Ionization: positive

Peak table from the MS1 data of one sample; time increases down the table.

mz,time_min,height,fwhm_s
159.963,2.22,8.1e0,5
102.093,2.22,8.1e0,5
169.971,2.22,6.1e0,6
186.960,2.23,2.9e1,8
158.004,2.26,2.1e1,14
102.013,2.26,1.0e1,4
130.966,2.27,4.7e1,5
117.939,2.27,1.4e1,7
203.139,2.27,5.0e1,3
112.959,2.27,1.9e1,7
130.052,2.27,1.1e1,3
160.075,2.28,3.6e1,3
296.125,2.28,2.9e1,3
117.960,2.29,7.4e0,8
145.931,2.30,1.7e1,7
141.062,2.31,7.1e0,7
140.047,2.32,1.6e1,4
112.016,2.32,9.1e0,5
137.963,2.32,6.1e0,4
388.216,2.33,2.3e1,4
114.973,2.33,1.9e1,4
189.123,2.33,4.1e1,2
111.022,2.36,2.1e1,7
143.955,2.36,1.2e1,4
374.111,2.37,4.5e1,3
375.109,2.37,1.0e1,3
111.018,2.38,2.1e1,13
115.966,2.38,1.2e1,7
145.926,2.38,1.5e1,2
241.887,2.38,1.0e1,6
111.984,2.39,1.8e1,4
217.155,2.40,4.7e1,3
159.971,2.42,1.2e1,12
376.170,2.42,9.1e0,5
102.010,2.45,7.1e0,3
432.234,2.47,8.1e0,4
215.139,2.48,1.1e1,7
117.929,2.48,1.0e1,6
156.971,2.48,1.0e1,11
115.962,2.49,1.8e1,3
202.943,2.49,6.1e0,5
117.937,2.49,1.2e1,4
143.962,2.51,8.0e0,6
219.967,2.52,4.6e1,4
130.006,2.52,1.0e1,3
115.966,2.54,1.4e1,4
114.975,2.54,1.4e1,7
149.059,2.55,4.7e1,3
435.160,2.55,9.1e0,4
103.056,2.56,4.2e1,3
745.374,2.56,1.2e1,4
107.050,2.57,1.1e1,4
137.066,2.60,1.8e1,5
156.970,2.60,8.9e0,7
137.060,2.60,2.9e1,3
115.969,2.60,1.1e1,4
110.017,2.60,6.1e0,5
745.390,2.61,1.5e1,3
169.974,2.62,1.1e1,9
100.507,2.63,1.1e1,4
158.002,2.65,2.7e1,12
130.009,2.65,1.0e1,12
249.046,2.65,7.1e0,4
317.190,2.66,1.2e1,4
112.961,2.66,1.1e1,6
303.894,2.66,8.1e0,5
139.984,2.67,5.6e0,4
165.056,2.69,2.9e1,2
111.020,2.70,3.0e1,14
128.953,2.71,4.1e1,4
404.142,2.71,4.5e1,5
308.093,2.71,4.3e1,5
186.962,2.71,3.1e1,7
184.094,2.71,1.5e1,2
171.992,2.71,6.1e0,4
221.125,2.73,2.9e1,4
516.212,2.77,1.6e1,3
156.960,2.77,1.2e1,6
139.985,2.77,9.1e0,5
116.073,2.79,6.1e0,4
141.958,2.80,3.4e1,3
158.086,2.80,2.4e1,2
100.511,2.80,1.1e1,5
110.020,2.80,8.1e0,3
186.956,2.82,3.3e1,6
102.012,2.82,1.0e1,8
117.964,2.82,1.0e1,5
115.968,2.83,1.5e1,5
139.034,2.83,8.1e0,4
145.930,2.84,1.5e1,4
231.963,2.85,1.6e1,6
330.999,2.85,1.3e1,5
154.997,2.85,8.1e0,6
220.051,2.86,1.3e1,5
143.965,2.87,1.1e1,3
110.018,2.87,1.0e1,7
132.102,2.88,1.5e1,3
186.955,2.88,3.4e1,3
182.975,2.88,8.1e0,5
231.175,2.91,3.2e1,3
